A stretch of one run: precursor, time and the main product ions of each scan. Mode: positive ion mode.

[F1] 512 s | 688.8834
```text
m_z:187.109 | ab:3
m_z:201.124 | ab:5
m_z:214.144 | ab:2
m_z:253.156 | ab:5
m_z:267.171 | ab:7
m_z:271.164 | ab:2
m_z:285.180 | ab:3
m_z:329.184 | ab:2
m_z:342.240 | ab:2
m_z:351.162 | ab:3
m_z:370.232 | ab:5
m_z:384.250 | ab:3
m_z:483.318 | ab:3
m_z:497.334 | ab:3
m_z:657.869 | ab:2
m_z:666.875 | ab:3
m_z:667.377 | ab:2
m_z:669.881 | ab:2
m_z:670.384 | ab:2
m_z:679.889 | ab:2
m_z:680.386 | ab:3
m_z:688.890 | ab:100
```

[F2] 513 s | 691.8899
```text
m_z:95.084 | ab:3
m_z:143.117 | ab:4
m_z:187.107 | ab:8
m_z:196.133 | ab:9
m_z:201.123 | ab:5
m_z:214.144 | ab:6
m_z:253.155 | ab:7
m_z:267.171 | ab:10
m_z:285.181 | ab:4
m_z:329.183 | ab:3
m_z:350.102 | ab:4
m_z:351.165 | ab:4
m_z:370.233 | ab:5
m_z:384.250 | ab:8
m_z:664.362 | ab:3
m_z:666.879 | ab:3
m_z:669.885 | ab:6
m_z:670.888 | ab:4
m_z:688.890 | ab:61
m_z:689.391 | ab:38
m_z:689.891 | ab:22
m_z:691.897 | ab:100
```

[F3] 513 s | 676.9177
```text
m_z:143.117 | ab:13
m_z:187.107 | ab:44
m_z:196.133 | ab:10
m_z:214.144 | ab:11
m_z:267.170 | ab:69
m_z:268.174 | ab:10
m_z:285.181 | ab:39
m_z:329.182 | ab:88
m_z:330.185 | ab:13
m_z:343.198 | ab:9
m_z:356.254 | ab:26
m_z:370.234 | ab:19
m_z:384.249 | ab:100
m_z:385.252 | ab:21
m_z:428.250 | ab:24
m_z:483.318 | ab:10
m_z:497.333 | ab:59
m_z:498.336 | ab:17
m_z:570.356 | ab:12
m_z:610.417 | ab:19
m_z:642.381 | ab:15
m_z:676.923 | ab:15
```

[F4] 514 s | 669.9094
```text
m_z:129.102 | ab:22
m_z:187.108 | ab:39
m_z:214.144 | ab:16
m_z:253.155 | ab:23
m_z:258.145 | ab:10
m_z:270.182 | ab:10
m_z:271.165 | ab:13
m_z:329.182 | ab:87
m_z:330.185 | ab:15
m_z:342.238 | ab:36
m_z:370.234 | ab:100
m_z:371.236 | ab:22
m_z:428.250 | ab:22
m_z:483.317 | ab:72
m_z:484.319 | ab:18
m_z:541.335 | ab:9
m_z:563.348 | ab:15
m_z:563.849 | ab:8
m_z:596.401 | ab:17
m_z:642.381 | ab:19
m_z:660.911 | ab:9
m_z:669.917 | ab:13
```

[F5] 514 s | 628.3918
```text
m_z:143.117 | ab:14
m_z:161.092 | ab:17
m_z:171.113 | ab:9
m_z:196.133 | ab:15
m_z:214.143 | ab:14
m_z:232.129 | ab:95
m_z:233.133 | ab:10
m_z:267.170 | ab:79
m_z:268.175 | ab:12
m_z:285.181 | ab:47
m_z:298.176 | ab:15
m_z:316.187 | ab:9
m_z:331.198 | ab:33
m_z:356.255 | ab:29
m_z:384.249 | ab:100
m_z:385.252 | ab:19
m_z:415.256 | ab:8
m_z:497.333 | ab:53
m_z:498.336 | ab:13
m_z:521.832 | ab:12
m_z:545.330 | ab:14
m_z:610.418 | ab:16
```

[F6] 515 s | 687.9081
```text
m_z:143.118 | ab:14
m_z:187.108 | ab:83
m_z:196.134 | ab:15
m_z:214.144 | ab:16
m_z:258.146 | ab:10
m_z:267.171 | ab:92
m_z:268.174 | ab:14
m_z:285.181 | ab:54
m_z:329.183 | ab:29
m_z:351.163 | ab:33
m_z:356.254 | ab:24
m_z:384.249 | ab:98
m_z:385.252 | ab:21
m_z:450.232 | ab:14
m_z:497.332 | ab:41
m_z:498.334 | ab:13
m_z:545.826 | ab:13
m_z:581.346 | ab:22
m_z:581.848 | ab:17
m_z:610.418 | ab:11
m_z:664.362 | ab:10
m_z:687.912 | ab:100
```

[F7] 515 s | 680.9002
```text
m_z:143.117 | ab:12
m_z:187.108 | ab:39
m_z:196.133 | ab:10
m_z:214.144 | ab:8
m_z:258.145 | ab:8
m_z:267.170 | ab:67
m_z:268.173 | ab:11
m_z:285.181 | ab:39
m_z:298.176 | ab:9
m_z:329.182 | ab:85
m_z:330.185 | ab:14
m_z:356.254 | ab:23
m_z:384.249 | ab:100
m_z:385.253 | ab:22
m_z:428.250 | ab:22
m_z:497.333 | ab:61
m_z:498.336 | ab:18
m_z:570.356 | ab:12
m_z:570.858 | ab:8
m_z:610.417 | ab:19
m_z:642.381 | ab:14
m_z:676.922 | ab:10
```

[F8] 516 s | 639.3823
```text
m_z:143.082 | ab:14
m_z:143.118 | ab:38
m_z:161.094 | ab:12
m_z:171.111 | ab:16
m_z:186.148 | ab:13
m_z:196.133 | ab:22
m_z:214.144 | ab:25
m_z:232.130 | ab:90
m_z:254.111 | ab:21
m_z:258.144 | ab:13
m_z:267.171 | ab:94
m_z:268.173 | ab:14
m_z:285.180 | ab:61
m_z:353.179 | ab:12
m_z:356.253 | ab:14
m_z:370.233 | ab:16
m_z:384.249 | ab:89
m_z:385.253 | ab:19
m_z:497.331 | ab:36
m_z:532.821 | ab:28
m_z:533.325 | ab:24
m_z:639.385 | ab:100
```

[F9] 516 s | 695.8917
```text
m_z:187.107 | ab:1
m_z:214.144 | ab:1
m_z:267.171 | ab:3
m_z:285.182 | ab:1
m_z:329.185 | ab:1
m_z:384.250 | ab:2
m_z:497.335 | ab:1
m_z:589.328 | ab:1
m_z:664.881 | ab:1
m_z:673.884 | ab:2
m_z:674.386 | ab:2
m_z:674.890 | ab:1
m_z:676.894 | ab:1
m_z:677.397 | ab:1
m_z:677.889 | ab:1
m_z:686.894 | ab:3
m_z:687.394 | ab:2
m_z:687.904 | ab:1
m_z:691.898 | ab:3
m_z:692.402 | ab:3
m_z:692.901 | ab:2
m_z:695.897 | ab:100
```

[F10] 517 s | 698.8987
```text
m_z:695.896 | ab:100
m_z:696.398 | ab:80
m_z:696.899 | ab:32
m_z:698.905 | ab:93
```

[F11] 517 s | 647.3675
```text
m_z:154.087 | ab:3
m_z:186.150 | ab:3
m_z:214.145 | ab:4
m_z:225.124 | ab:16
m_z:243.134 | ab:10
m_z:258.145 | ab:3
m_z:267.172 | ab:5
m_z:314.209 | ab:10
m_z:342.203 | ab:20
m_z:343.203 | ab:8
m_z:455.287 | ab:8
m_z:456.284 | ab:4
m_z:512.334 | ab:3
m_z:561.849 | ab:4
m_z:589.029 | ab:3
m_z:625.358 | ab:6
m_z:625.854 | ab:3
m_z:628.861 | ab:5
m_z:638.389 | ab:5
m_z:638.870 | ab:4
m_z:645.386 | ab:7
m_z:647.371 | ab:100
```

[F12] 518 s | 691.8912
```text
m_z:143.117 | ab:24
m_z:186.149 | ab:17
m_z:187.108 | ab:72
m_z:196.133 | ab:40
m_z:214.144 | ab:20
m_z:258.146 | ab:10
m_z:267.171 | ab:100
m_z:268.174 | ab:15
m_z:285.181 | ab:33
m_z:329.182 | ab:24
m_z:351.163 | ab:19
m_z:356.255 | ab:19
m_z:384.249 | ab:58
m_z:385.254 | ab:14
m_z:497.332 | ab:25
m_z:498.337 | ab:9
m_z:581.348 | ab:13
m_z:664.363 | ab:9
m_z:673.882 | ab:9
m_z:687.908 | ab:21
m_z:688.410 | ab:14
m_z:688.911 | ab:12
```

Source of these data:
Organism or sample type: Photorhabdus or Xenorhabdus
MS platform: impact
Study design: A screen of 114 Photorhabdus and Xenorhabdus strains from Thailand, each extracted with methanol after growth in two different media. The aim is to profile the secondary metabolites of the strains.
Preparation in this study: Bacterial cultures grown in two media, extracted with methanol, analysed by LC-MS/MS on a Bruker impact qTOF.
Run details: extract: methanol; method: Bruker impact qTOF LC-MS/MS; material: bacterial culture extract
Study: PhotoXeno Thai screen
